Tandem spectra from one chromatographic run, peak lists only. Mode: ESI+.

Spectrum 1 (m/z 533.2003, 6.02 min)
++++ [50-100%]: 362.1277 | ++ [5-20%]: 105.0331 / 163.0750 / 363.1301 / 399.1116 / 503.1378 | + [0-5%]: 521.1484

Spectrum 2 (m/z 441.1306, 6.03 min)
++++ [50-100%]: 163.0744 | ++ [5-20%]: 101.0697 / 105.0321 / 164.0793 | + [0-5%]: 343.1479

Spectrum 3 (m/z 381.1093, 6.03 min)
++++ [50-100%]: 381.1082 | ++ [5-20%]: 81.0728 / 105.0316 / 106.0385 / 106.9981 / 109.1027 / 133.0847 / 133.0994 / 135.1152 / 159.1157 / 160.1276 / 161.1304 / 167.0999 / 173.9421 / 206.1010 / 222.1932 / 244.0278 / 264.2707 / 287.1584 / 296.2993 / 297.2493 / 344.7906

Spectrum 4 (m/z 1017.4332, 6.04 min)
++++ [50-100%]: 675.2889 | +++ [20-50%]: 676.2909 / 1013.6113 / 1014.1136 | ++ [5-20%]: 163.0756 / 365.1367 / 375.0429 / 497.0771 / 553.2523 / 677.2910 / 679.3528 / 1014.6018 / 1015.1002 / 1017.4396 | + [0-5%]: 294.9803 / 337.2090 / 675.2015 / 678.2929 / 693.2972 / 695.3140

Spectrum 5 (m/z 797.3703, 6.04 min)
++++ [50-100%]: 365.1356 / 455.2230 / 793.4775 | +++ [20-50%]: 456.2316 / 793.9816 / 794.4870 | ++ [5-20%]: 163.0745 / 177.1139 / 366.1401 / 455.1646 / 794.9720 / 795.4952 | + [0-5%]: 90.0625 / 133.0812 / 248.2119 / 291.2344 / 353.2188 / 362.1314 / 365.0963 / 511.1952 / 757.9249 / 793.5967

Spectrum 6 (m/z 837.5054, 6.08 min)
++++ [50-100%]: 837.5034 | +++ [20-50%]: 835.0261 / 835.5271 | ++ [5-20%]: 89.0592 / 133.0850 / 177.1124 / 247.2054 | + [0-5%]: 134.0896 / 155.0997 / 166.0913 / 221.1364 / 265.1659 / 291.2314 / 309.1919 / 407.2044 / 451.2258 / 794.4589 / 794.9496 / 826.5249 / 834.0513 / 834.4907 / 834.9368

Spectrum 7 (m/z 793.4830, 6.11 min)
++++ [50-100%]: 793.4775 | +++ [20-50%]: 790.9973 / 791.5019 | ++ [5-20%]: 89.0599 / 133.0856 / 177.1124 | + [0-5%]: 85.0997 / 87.0436 / 131.0686 / 175.0981 / 221.1372 / 243.1523 / 247.2025 / 265.1677 / 291.2321 / 335.2575 / 451.2286 / 782.4779 / 782.9890 / 789.5275 / 790.0209 / 790.4671

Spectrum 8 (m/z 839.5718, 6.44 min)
++++ [50-100%]: 839.5705 | + [0-5%]: 85.1012 / 133.0877 / 177.1114 / 337.0993 / 835.6183 / 836.6246 / 837.5546 / 837.6179

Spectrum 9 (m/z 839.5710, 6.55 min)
++++ [50-100%]: 839.5704 | + [0-5%]: 133.0867 / 177.1102 / 835.6197 / 836.6245 / 837.6237

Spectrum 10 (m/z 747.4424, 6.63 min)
++++ [50-100%]: 445.2323 | +++ [20-50%]: 446.2359 | ++ [5-20%]: 389.1709 | + [0-5%]: 315.0954

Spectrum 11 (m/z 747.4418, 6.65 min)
++++ [50-100%]: 445.2330 | +++ [20-50%]: 446.2358 | ++ [5-20%]: 389.1684 | + [0-5%]: 179.0675 / 259.0351 / 315.0978 / 447.2396

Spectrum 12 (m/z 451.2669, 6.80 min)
++++ [50-100%]: 451.2682 | ++ [5-20%]: 449.3234 | + [0-5%]: 125.0577 / 128.0732 / 133.0861 / 143.0616 / 209.0424 / 235.1230 / 239.1488 / 257.2298 / 280.7541 / 307.2643 / 311.2688 / 331.2460 / 351.1700 / 351.6950 / 363.2900 / 380.2746 / 421.3507 / 435.3710 / 436.3640 / 449.2441

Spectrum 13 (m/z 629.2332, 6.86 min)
++++ [50-100%]: 629.2335 | ++ [5-20%]: 261.1085 / 325.1957 / 337.1000 / 338.1088 / 409.1289 / 507.2007 | + [0-5%]: 85.1010 / 133.0847 / 203.0185 / 262.1136 / 287.0816 / 326.1922 / 339.1123 / 410.1334 / 428.3550 / 455.2433 / 575.3977 / 576.4229 / 611.4852 / 612.4658 / 626.3373

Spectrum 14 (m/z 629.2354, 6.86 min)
++++ [50-100%]: 629.2351 | ++ [5-20%]: 89.0599 / 261.1059 / 325.1984 / 337.1025 / 338.1088 / 409.1236 / 410.1304 / 507.1920 / 611.4740 | + [0-5%]: 133.0852 / 221.1392 / 233.1536 / 262.1080 / 283.1744 / 331.1853 / 334.0917 / 446.3720 / 508.2109 / 626.3946 / 627.3940 / 627.4368

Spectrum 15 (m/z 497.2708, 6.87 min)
++++ [50-100%]: 497.2718 | + [0-5%]: 89.0585 / 133.0846 / 149.1334 / 161.0401 / 180.9823 / 204.1528 / 245.1493 / 297.1538 / 307.2518 / 349.1399 / 355.2737 / 363.1898 / 413.3407 / 423.1965 / 441.2060 / 479.3919 / 480.3757 / 481.3748 / 494.5681 / 495.3386 / 495.5727

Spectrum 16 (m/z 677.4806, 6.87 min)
++++ [50-100%]: 365.1356 / 677.4792 | +++ [20-50%]: 337.1036 | ++ [5-20%]: 338.1033 / 366.1394 | + [0-5%]: 367.1952 / 397.3423 / 675.4280

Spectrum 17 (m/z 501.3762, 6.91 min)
++++ [50-100%]: 501.3753 | +++ [20-50%]: 499.3756 | ++ [5-20%]: 499.2916 / 499.3292 | + [0-5%]: 237.1491 / 287.1500 / 430.8875 / 481.3910 / 493.3418 / 498.2412 / 498.2795 / 498.3201

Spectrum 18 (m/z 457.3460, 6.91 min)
++++ [50-100%]: 457.3488 | + [0-5%]: 85.0891 / 111.1152 / 131.0621 / 145.0289 / 147.1145 / 165.0880 / 169.0981 / 193.0476 / 211.2074 / 229.2187 / 253.0723 / 261.1065 / 271.1719 / 285.2319 / 298.3442 / 338.1096 / 400.2287 / 424.3343 / 437.5151 / 450.3229 / 455.3282

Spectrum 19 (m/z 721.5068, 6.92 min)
++++ [50-100%]: 721.5112 | + [0-5%]: 133.0828 / 189.0934 / 279.2216 / 337.1023 / 338.1174 / 365.1306 / 383.2695 / 407.1841 / 408.1757 / 505.2508 / 563.2745 / 569.3129 / 634.3508 / 701.4449 / 706.2098 / 717.4401 / 718.4592 / 718.5699 / 719.4325 / 719.4681 / 719.7277

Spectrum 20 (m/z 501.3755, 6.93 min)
++++ [50-100%]: 501.3773 | +++ [20-50%]: 499.3686 | + [0-5%]: 84.0418 / 89.0568 / 123.0804 / 132.0592 / 133.0765 / 157.1195 / 179.1113 / 183.0383 / 185.0932 / 239.2408 / 252.1242 / 280.2232 / 309.1715 / 378.4220 / 438.1982 / 459.3189 / 493.3246 / 498.2835 / 499.2683 / 499.8655

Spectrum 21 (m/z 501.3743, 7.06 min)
++++ [50-100%]: 501.3767 | +++ [20-50%]: 499.3752 | + [0-5%]: 76.0490 / 154.0850 / 165.0949 / 224.1126 / 249.1589 / 269.2708 / 286.0459 / 297.2236 / 319.2390 / 331.3161 / 361.2224 / 395.2199 / 401.2547 / 455.3251 / 457.1199 / 482.3782 / 491.2005 / 497.3738 / 498.2841 / 498.3619

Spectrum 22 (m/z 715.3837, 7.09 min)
++++ [50-100%]: 337.1036 | +++ [20-50%]: 338.1092 | ++ [5-20%]: 401.2635 / 615.4159 / 616.4249 | + [0-5%]: 337.0341 / 713.4277

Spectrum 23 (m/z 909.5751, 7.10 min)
++++ [50-100%]: 909.5775 | +++ [20-50%]: 905.6081 / 906.5137 / 907.5466 | ++ [5-20%]: 163.0619 / 192.1138 / 275.1543 / 293.7642 / 337.0906 / 367.1411 / 427.2349 / 437.2482 / 449.3415 / 451.0387 / 494.9516 / 495.3068 / 529.3534 / 705.1053 / 863.5515 / 905.5182 / 905.9872 / 906.5932

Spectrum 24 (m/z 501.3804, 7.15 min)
++++ [50-100%]: 499.3743 / 501.3772 | + [0-5%]: 315.1819

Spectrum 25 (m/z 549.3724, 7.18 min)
++++ [50-100%]: 549.3759 | +++ [20-50%]: 337.1068 / 547.3555 | ++ [5-20%]: 338.1015 / 489.3084 / 546.3431 / 546.4171 | + [0-5%]: 87.0466 / 123.1174 / 159.1176 / 185.1004 / 197.0540 / 265.1913 / 266.1063 / 307.0598 / 312.9895 / 326.1505 / 365.1266 / 421.2131 / 445.2785 / 547.4095 / 547.4369

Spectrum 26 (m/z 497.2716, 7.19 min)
++++ [50-100%]: 497.2742 | +++ [20-50%]: 495.2566 | ++ [5-20%]: 385.1490 / 441.2062 / 494.5596 / 495.3550 | + [0-5%]: 98.9884 / 203.1730 / 365.1966 / 437.3394 / 439.1896 / 441.1553 / 461.3703 / 479.3759 / 483.3620 / 492.9286 / 494.3448 / 494.3755 / 495.0805 / 495.1645 / 495.5396 / 495.5772

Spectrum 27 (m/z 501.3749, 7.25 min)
++++ [50-100%]: 501.3762 | +++ [20-50%]: 499.3741 | ++ [5-20%]: 498.2792 | + [0-5%]: 142.9482 / 157.1263 / 223.0201 / 480.3877 / 483.3622 / 498.3441 / 499.2679

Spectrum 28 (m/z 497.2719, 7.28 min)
++++ [50-100%]: 497.2744 | ++ [5-20%]: 283.1754 / 441.2170 / 479.3911 / 494.5634 / 495.2575 / 495.3084 | + [0-5%]: 109.1020 / 142.9485 / 155.1113 / 165.9984 / 171.0103 / 242.2863 / 277.2190 / 288.2031 / 295.2297 / 311.2656 / 385.1320 / 442.2098 / 479.3255 / 494.3507 / 495.5705

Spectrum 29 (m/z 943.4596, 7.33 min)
++++ [50-100%]: 601.3114 | +++ [20-50%]: 602.3145 | ++ [5-20%]: 259.0333 / 315.0967 / 481.2740 | + [0-5%]: 527.2338 / 545.2485 / 603.3172

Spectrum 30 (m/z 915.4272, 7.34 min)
++++ [50-100%]: 601.3108 | +++ [20-50%]: 602.3117 | ++ [5-20%]: 315.0972 / 603.3171 | + [0-5%]: 259.0331 / 499.2411 / 527.2405

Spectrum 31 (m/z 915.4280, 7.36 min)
++++ [50-100%]: 601.3118 | +++ [20-50%]: 602.3149 | ++ [5-20%]: 315.0973 | + [0-5%]: 179.0681 / 259.0316 / 603.3224

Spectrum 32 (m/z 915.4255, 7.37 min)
++++ [50-100%]: 601.3126 | +++ [20-50%]: 602.3173 | ++ [5-20%]: 259.0317 / 315.0976 / 603.3183 | + [0-5%]: 179.0692 / 499.2430 / 527.2332 / 545.2510

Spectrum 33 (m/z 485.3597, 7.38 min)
++++ [50-100%]: 485.3577 | +++ [20-50%]: 483.3805 | ++ [5-20%]: 478.8445 | + [0-5%]: 81.0300 / 95.0518 / 105.0673 / 141.0876 / 177.0161 / 197.1840 / 227.1818 / 263.1991 / 283.1826 / 303.2257 / 313.2795 / 316.2366 / 326.3036 / 367.4188 / 417.2425 / 418.2992 / 466.3765 / 482.2848 / 483.2827

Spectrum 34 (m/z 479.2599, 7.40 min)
++++ [50-100%]: 479.2641 | ++ [5-20%]: 109.1011 / 119.0788 / 123.1190 / 125.0923 / 127.0739 / 127.1110 / 159.1168 / 175.1513 / 203.1764 / 265.1926 / 285.2598 / 359.7948 / 369.3068 / 395.2944 / 423.2013 / 427.2299 / 442.3663 / 465.3764 / 476.2821 / 476.3445 / 477.3081

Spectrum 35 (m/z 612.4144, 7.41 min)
++++ [50-100%]: 612.4144 | ++ [5-20%]: 117.0951 / 244.1669 / 317.1732 / 609.3140 / 610.4293 | + [0-5%]: 81.0299 / 101.0988 / 144.0772 / 175.1321 / 203.0539 / 213.1116 / 215.1517 / 233.1522 / 233.1754 / 255.1645 / 454.8146 / 608.8844 / 609.4053 / 609.8715 / 609.9302 / 610.5563

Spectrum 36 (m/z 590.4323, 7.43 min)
++++ [50-100%]: 117.0918 / 175.1307 / 533.2579 | +++ [20-50%]: 204.1533 / 397.2143 / 505.2443 | ++ [5-20%]: 99.0784 / 137.1083 / 157.1065 / 161.1339 / 163.1517 / 166.1299 / 195.1461 / 233.1727 / 322.3537 / 341.1641 / 379.2103 / 430.3700 / 447.2072 / 448.2126 / 534.2698 / 586.8563

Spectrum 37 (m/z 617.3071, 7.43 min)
++++ [50-100%]: 617.3072 | ++ [5-20%]: 179.0663 / 269.1384 / 275.0316 / 315.0951 / 337.1045 / 401.2934 / 543.2354 / 561.2383 / 613.4154 / 613.9176 / 614.4276 / 615.4277 | + [0-5%]: 133.0855 / 159.0218 / 202.1304 / 259.0305 / 317.1746 / 402.2997 / 413.2344 / 487.1965 / 515.2340

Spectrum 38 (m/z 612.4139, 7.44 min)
++++ [50-100%]: 612.4153 | ++ [5-20%]: 81.0331 / 117.0921 / 175.1329 / 244.1696 / 269.1363 / 273.1858 | + [0-5%]: 99.0802 / 233.1480 / 233.1701 / 259.0278 / 298.7396 / 319.1842 / 429.2899 / 515.2500 / 595.3181 / 608.8768 / 609.3775 / 609.4198 / 609.8675 / 609.9263 / 610.4357

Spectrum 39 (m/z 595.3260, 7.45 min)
++++ [50-100%]: 593.2791 | +++ [20-50%]: 180.9870 | ++ [5-20%]: 117.0882 / 118.0918 / 152.9932 / 161.1283 / 162.9788 / 175.1365 / 232.1362 / 273.2408 / 409.3739 / 447.2190 / 465.1938 / 505.2240 / 521.2465 / 523.2482 / 533.2439 / 534.2573 / 579.3210 / 593.3516 / 593.4025 / 593.6095

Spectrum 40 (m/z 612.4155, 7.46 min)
++++ [50-100%]: 612.4133 | ++ [5-20%]: 117.0902 / 331.2262 / 609.3283 / 609.9281 | + [0-5%]: 186.1212 / 205.1930 / 215.1259 / 215.1454 / 273.1606 / 273.1837 / 317.1758 / 389.2483 / 427.3637 / 429.2823 / 434.9960 / 563.3720 / 575.4251 / 608.8833 / 609.3739 / 610.3474 / 610.4472

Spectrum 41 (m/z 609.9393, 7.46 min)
++++ [50-100%]: 117.0897 / 175.1351 / 244.1661 | +++ [20-50%]: 151.0016 / 155.1046 / 163.0499 / 186.1217 / 209.0530 / 215.1462 / 233.1766 / 273.1865 / 287.0957 / 302.7248 / 307.2258 / 337.1075 / 555.2728 / 575.8749 / 601.4251 / 607.3998 / 607.4457 / 608.3779 / 608.4350

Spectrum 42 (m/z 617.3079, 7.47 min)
++++ [50-100%]: 617.3055 | ++ [5-20%]: 269.1375 / 315.0998 / 317.1755 / 389.1663 / 401.2874 / 599.4409 / 615.4224 | + [0-5%]: 133.0830 / 164.9283 / 175.1077 / 179.0686 / 182.0430 / 195.0551 / 259.0343 / 275.0284 / 305.1560 / 331.0878 / 333.1070 / 613.4094 / 614.4270 / 615.3723

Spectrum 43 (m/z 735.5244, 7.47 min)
++++ [50-100%]: 735.5209 | ++ [5-20%]: 337.0999 / 355.2702 / 365.1396 / 732.4569 | + [0-5%]: 89.0623 / 133.0918 / 210.1338 / 285.2163 / 299.1420 / 329.1482 / 366.3785 / 421.2249 / 463.2898 / 510.4095 / 556.4721 / 563.2513 / 631.4207 / 659.4144 / 719.4549 / 732.5361 / 733.5097

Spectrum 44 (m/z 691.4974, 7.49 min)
++++ [50-100%]: 691.5006 | ++ [5-20%]: 337.1007 / 688.4489 / 689.3705 / 689.4638 | + [0-5%]: 155.0683 / 170.0796 / 179.0114 / 237.0724 / 299.1680 / 347.0852 / 357.1884 / 365.1385 / 375.0307 / 417.3286 / 501.4062 / 633.3039 / 637.3202 / 683.4695 / 685.4378 / 685.9517 / 687.4700

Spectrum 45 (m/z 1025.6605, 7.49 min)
++++ [50-100%]: 1025.6544 | +++ [20-50%]: 551.3198 | ++ [5-20%]: 87.0451 / 139.0402 / 345.1730 / 500.3651 / 552.3175 / 563.6854 / 631.4893 / 813.4713 / 921.5939 / 929.2390 / 972.1620 / 979.6467 / 980.6691 / 1021.7043 / 1022.6875 | + [0-5%]: 88.0485 / 258.1511 / 295.1824 / 323.1838 / 355.2652

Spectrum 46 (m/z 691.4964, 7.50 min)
++++ [50-100%]: 691.4941 | ++ [5-20%]: 175.1562 / 184.0736 / 313.2521 / 337.1013 / 338.1133 / 430.3749 / 685.4323 / 688.4912 / 689.4775 | + [0-5%]: 87.0446 / 166.1311 / 185.0469 / 263.9502 / 304.2358 / 365.1353 / 381.3062 / 413.1510 / 519.2990 / 579.8685 / 647.3392 / 688.4132

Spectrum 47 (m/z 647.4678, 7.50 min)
++++ [50-100%]: 337.1042 / 647.4727 | ++ [5-20%]: 133.0833 / 338.1061 / 644.4336 / 645.4396 | + [0-5%]: 85.1016 / 117.0930 / 124.0801 / 139.1103 / 250.1070 / 345.1296 / 345.1842 / 475.3839 / 496.2823 / 600.4734 / 612.4313 / 639.3632 / 641.4147 / 641.9119 / 644.3936 / 645.3837

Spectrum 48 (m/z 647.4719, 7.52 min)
++++ [50-100%]: 337.1050 / 647.4708 | ++ [5-20%]: 338.1040 / 638.9240 / 641.4137 / 644.3938 | + [0-5%]: 223.1286 / 267.0268 / 411.1530 / 643.4181 / 644.4454 / 645.4125

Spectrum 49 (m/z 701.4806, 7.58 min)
++++ [50-100%]: 701.4800 | + [0-5%]: 108.0840 / 147.1213 / 184.0746 / 231.0336 / 309.2819 / 310.2845 / 323.1566 / 341.2776 / 349.0801 / 364.1311 / 443.3534 / 479.2516 / 539.4792 / 655.4814 / 687.4852 / 698.4280 / 698.4807 / 698.5321 / 698.7568 / 698.9852 / 699.4778

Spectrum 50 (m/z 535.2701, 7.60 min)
++++ [50-100%]: 535.2710 | +++ [20-50%]: 533.3577 | ++ [5-20%]: 313.2394 / 393.1975 / 406.2034 / 419.2237 / 420.2269 / 433.2088 / 434.2475 / 435.2544 / 447.2171 / 447.2548 / 448.2079 / 450.2371 / 478.2464 / 493.3351 / 507.2619 / 532.3685 | + [0-5%]: 240.0991 / 421.2407 / 449.2289 / 506.2250

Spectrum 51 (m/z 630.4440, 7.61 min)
++++ [50-100%]: 117.0921 / 186.1243 / 215.1476 / 619.3975 / 619.8948 | +++ [20-50%]: 89.0589 / 115.0774 / 124.9946 / 175.1379 / 204.1526 / 233.1711 / 273.1951 / 309.2766 / 322.6765 / 445.3069 / 447.2902 / 496.2789 / 620.3900 / 621.4163 / 627.4225 / 628.4523 / 630.4479

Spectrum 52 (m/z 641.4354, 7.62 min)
++++ [50-100%]: 641.4388 | ++ [5-20%]: 117.0903 / 175.1295 / 233.1751 / 325.1985 / 337.1072 / 639.4521 | + [0-5%]: 115.0880 / 176.1505 / 186.1196 / 234.1834 / 244.1683 / 255.1535 / 326.1960 / 338.1127 / 546.3501 / 563.3934 / 630.4418 / 630.9442 / 634.5326 / 638.4362 / 639.3314

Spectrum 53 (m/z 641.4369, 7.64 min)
++++ [50-100%]: 641.4374 | ++ [5-20%]: 117.0889 / 186.1267 / 325.1980 / 337.1113 / 338.1038 / 639.4131 / 639.4601 | + [0-5%]: 115.0757 / 163.0773 / 175.1306 / 179.1430 / 215.1424 / 282.2010 / 283.2577 / 302.1985 / 304.2175 / 305.1557 / 326.2168 / 563.3764 / 630.4474 / 630.9327

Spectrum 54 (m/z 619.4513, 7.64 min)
++++ [50-100%]: 117.0906 / 175.1328 / 617.4415 | +++ [20-50%]: 87.0433 / 108.0861 / 118.0947 / 166.1282 / 204.1545 / 205.1596 / 233.1755 / 317.1707 / 319.1882 / 603.4293 / 616.3603 / 616.4336 / 617.3271 / 619.4557 | ++ [5-20%]: 99.0791 / 151.0147 / 158.1261 / 599.4357 / 617.3547

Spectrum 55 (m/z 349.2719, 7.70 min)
++++ [50-100%]: 349.2703 | ++ [5-20%]: 151.0985 | + [0-5%]: 97.1057 / 153.1647 / 164.9305 / 195.1216 / 201.0895 / 230.1409 / 303.2133 / 312.2222 / 329.2409 / 332.2561 / 347.1801 / 347.2997

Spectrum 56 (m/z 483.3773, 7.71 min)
++++ [50-100%]: 483.3791 | +++ [20-50%]: 481.3561 | + [0-5%]: 81.0710 / 83.0826 / 86.0942 / 97.0746 / 125.0941 / 143.1068 / 145.0611 / 171.0982 / 175.1294 / 202.1664 / 227.1403 / 239.2404 / 278.2102 / 287.2010 / 339.1609 / 480.5106 / 480.5522 / 481.2429 / 481.2734 / 481.5451

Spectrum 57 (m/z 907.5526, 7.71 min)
++++ [50-100%]: 907.5493 | ++ [5-20%]: 904.6176 | + [0-5%]: 124.9976 / 140.1166 / 266.1093 / 267.8162 / 426.3526 / 450.4097 / 490.3077 / 523.3732 / 546.2689 / 607.3609 / 631.3614 / 751.5245 / 851.5436 / 903.5755 / 903.6246 / 904.0274 / 904.5489 / 905.6142 / 905.6588 / 905.7044

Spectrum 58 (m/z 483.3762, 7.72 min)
++++ [50-100%]: 483.3790 | +++ [20-50%]: 481.3573 | + [0-5%]: 81.0321 / 83.0857 / 85.1009 / 97.0999 / 109.1017 / 111.1146 / 113.1250 / 125.0974 / 137.1362 / 164.9292 / 170.0567 / 171.1007 / 189.1112 / 372.9669 / 465.3740 / 467.4413 / 480.5488 / 481.2548 / 481.2945 / 481.5585

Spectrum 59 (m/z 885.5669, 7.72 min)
++++ [50-100%]: 885.5679 | +++ [20-50%]: 533.3680 | ++ [5-20%]: 173.0618 / 313.2339 / 323.0862 / 339.2221 / 357.2557 / 367.1081 / 401.2880 / 411.1382 / 445.3098 / 455.1648 / 489.3395 / 490.3461 / 507.2731 / 577.3853 / 883.5909 | + [0-5%]: 117.0680 / 515.3654 / 599.3574 / 699.1868 / 864.6064

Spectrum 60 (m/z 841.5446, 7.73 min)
++++ [50-100%]: 841.5433 | +++ [20-50%]: 489.3426 | ++ [5-20%]: 191.0719 / 277.1867 / 313.2299 / 367.1123 / 383.2787 / 427.3047 / 445.3131 / 455.1708 / 471.3227 / 523.3599 / 533.3647 / 569.3003 / 820.5564 / 821.5704 / 837.5864 / 838.4160 / 838.5512 / 838.6649 / 839.5491 / 839.6380

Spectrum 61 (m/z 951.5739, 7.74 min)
++++ [50-100%]: 951.5756 | + [0-5%]: 124.9997 / 129.0688 / 188.1510 / 332.7188 / 374.1392 / 401.2675 / 452.2048 / 479.2631 / 483.3859 / 489.3623 / 523.3588 / 527.3543 / 554.2822 / 609.3186 / 732.3442 / 947.5706 / 947.6150 / 947.7213 / 948.5886 / 949.6155 / 949.6653

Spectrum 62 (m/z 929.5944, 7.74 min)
++++ [50-100%]: 929.5953 | ++ [5-20%]: 323.0878 / 445.3205 / 489.3502 / 533.3609 / 577.3974 / 908.6176 / 927.5771 | + [0-5%]: 340.2671 / 357.2583 / 383.2715 / 455.1535 / 472.3399 / 481.2497 / 484.3578 / 551.3055 / 615.4284 / 679.8560 / 909.6004 / 910.6294 / 925.5592 / 925.6493

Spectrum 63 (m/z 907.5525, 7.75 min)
++++ [50-100%]: 907.5516 | + [0-5%]: 89.0618 / 124.9977 / 175.1499 / 320.2237 / 337.1035 / 454.3303 / 481.3620 / 483.3787 / 484.3833 / 533.3765 / 599.3582 / 767.6536 / 848.3228 / 903.5870 / 903.6505 / 904.4496 / 904.5675 / 904.6615 / 905.5693 / 905.6164 / 905.6718

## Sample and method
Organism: Homo sapiens
Instrument: maXis
Study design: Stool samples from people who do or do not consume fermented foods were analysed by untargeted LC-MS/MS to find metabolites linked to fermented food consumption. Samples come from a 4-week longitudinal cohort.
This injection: material: feces
Project: Danone fermentation study
Tags: fecal, fermentation, fermented foods
